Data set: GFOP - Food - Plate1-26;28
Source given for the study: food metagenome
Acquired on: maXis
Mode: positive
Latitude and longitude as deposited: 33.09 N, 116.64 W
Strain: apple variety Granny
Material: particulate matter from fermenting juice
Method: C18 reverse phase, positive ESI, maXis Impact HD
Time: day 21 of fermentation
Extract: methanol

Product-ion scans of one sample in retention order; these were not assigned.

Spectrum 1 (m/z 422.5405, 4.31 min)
413.982; 10 | 167.024; 19 | 149.013; 100 | 131.001; 66

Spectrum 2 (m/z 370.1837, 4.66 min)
342.170; 14 | 333.167; 14 | 324.162; 11 | 278.135; 11 | 256.142; 14 | 247.131; 10 | 241.133; 11 | 187.148; 9 | 167.024; 23 | 157.105; 10 | 149.013; 100 | 145.049; 9 | 135.080; 9 | 133.100; 10 | 131.001; 57 | 123.118; 10 | 119.084; 11 | 98.976; 10

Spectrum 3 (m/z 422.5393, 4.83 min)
393.971; 15 | 202.105; 10 | 167.023; 53 | 149.012; 89 | 131.002; 100 | 119.002; 17

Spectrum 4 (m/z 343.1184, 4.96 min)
343.123; 7 | 249.028; 9 | 203.073; 7 | 193.004; 9 | 192.076; 15 | 191.070; 100 | 189.009; 5 | 179.072; 13 | 174.993; 11 | 167.022; 8 | 165.054; 10 | 161.058; 5 | 149.010; 12 | 147.045; 33 | 131.001; 13 | 124.047; 8 | 123.045; 86 | 119.050; 12

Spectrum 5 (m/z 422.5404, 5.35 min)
415.975; 13 | 223.047; 17 | 167.023; 90 | 149.013; 100 | 134.999; 16 | 131.001; 91 | 119.004; 13 | 98.976; 28

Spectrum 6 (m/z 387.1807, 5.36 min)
320.153; 8 | 232.134; 5 | 231.125; 41 | 230.118; 51 | 229.109; 100 | 221.032; 6 | 215.096; 11 | 214.083; 7 | 202.102; 9 | 167.025; 8 | 156.013; 14 | 125.059; 9 | 92.047; 8

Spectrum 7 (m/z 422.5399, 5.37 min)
415.981; 16 | 393.972; 27 | 239.046; 13 | 223.053; 15 | 167.023; 54 | 149.013; 100 | 131.002; 96 | 98.975; 18

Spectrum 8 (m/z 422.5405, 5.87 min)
413.976; 12 | 301.166; 17 | 167.024; 66 | 151.011; 12 | 149.011; 77 | 148.990; 14 | 131.002; 100 | 119.002; 14

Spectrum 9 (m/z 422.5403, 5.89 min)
413.974; 13 | 377.028; 11 | 287.953; 14 | 279.032; 12 | 223.048; 13 | 167.022; 31 | 149.012; 100 | 131.002; 70 | 112.990; 10

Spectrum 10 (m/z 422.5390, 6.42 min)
289.942; 14 | 167.023; 39 | 149.012; 100 | 131.001; 97 | 112.991; 31

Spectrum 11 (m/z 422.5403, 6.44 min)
415.984; 18 | 413.972; 11 | 393.975; 13 | 275.015; 12 | 171.000; 11 | 167.023; 61 | 149.014; 80 | 131.002; 100 | 112.989; 13

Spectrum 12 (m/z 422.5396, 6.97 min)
376.511; 20 | 276.480; 20 | 167.024; 35 | 149.012; 41 | 131.002; 100

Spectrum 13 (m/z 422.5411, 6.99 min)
241.061; 19 | 167.025; 64 | 149.011; 91 | 131.001; 100 | 112.989; 26

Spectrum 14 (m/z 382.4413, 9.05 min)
382.441; 100 | 203.051; 4

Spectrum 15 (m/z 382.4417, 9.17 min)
382.441; 100 | 203.054; 11

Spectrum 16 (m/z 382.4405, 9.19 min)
382.442; 100 | 135.001; 6

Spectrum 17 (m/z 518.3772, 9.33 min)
474.320; 6 | 473.321; 25 | 418.264; 13 | 417.256; 51 | 362.196; 21 | 361.193; 100 | 306.138; 5 | 305.131; 19 | 249.067; 6 | 203.053; 5 | 190.899; 4

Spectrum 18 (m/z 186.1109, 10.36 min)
147.079; 3 | 128.964; 9 | 127.973; 7 | 126.967; 11 | 120.964; 4 | 119.974; 7 | 118.967; 54 | 117.980; 32 | 116.971; 100 | 102.956; 4 | 93.959; 3 | 59.931; 6 | 57.937; 5

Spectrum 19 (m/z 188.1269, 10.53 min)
148.954; 5 | 148.085; 11 | 142.125; 6 | 129.971; 7 | 128.964; 14 | 120.966; 17 | 119.974; 29 | 118.967; 100 | 117.973; 8 | 116.972; 18 | 105.044; 5 | 59.929; 5

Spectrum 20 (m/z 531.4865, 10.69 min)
531.487; 100 | 516.930; 3 | 426.799; 6 | 424.806; 3 | 381.803; 9 | 379.804; 6 | 365.106; 4 | 354.812; 4 | 336.806; 5 | 318.795; 5 | 280.872; 3 | 203.055; 7 | 184.984; 3

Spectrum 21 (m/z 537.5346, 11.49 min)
299.307; 18 | 283.282; 23 | 282.280; 100 | 281.297; 18 | 184.980; 13 | 179.027; 4 | 135.003; 11 | 132.988; 8 | 129.989; 7

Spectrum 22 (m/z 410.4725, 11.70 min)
410.473; 100 | 207.027; 5 | 184.981; 13 | 140.066; 5 | 135.002; 16 | 132.989; 6

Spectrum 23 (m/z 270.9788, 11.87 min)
230.140; 11 | 205.070; 7 | 203.055; 8 | 184.981; 11 | 135.003; 100 | 132.987; 18 | 116.994; 6

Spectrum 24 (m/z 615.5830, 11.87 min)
615.581; 100 | 296.993; 4 | 226.956; 3 | 184.979; 7 | 179.031; 7 | 135.003; 14 | 129.989; 3

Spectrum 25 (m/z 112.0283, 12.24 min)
108.956; 30 | 106.015; 100 | 104.951; 27 | 103.941; 26 | 102.956; 38 | 101.948; 39 | 100.944; 32 | 99.948; 66 | 99.008; 27 | 97.009; 97 | 93.020; 70 | 92.948; 42 | 90.946; 62 | 89.003; 28 | 82.980; 48 | 72.937; 49 | 59.931; 58 | 57.935; 86
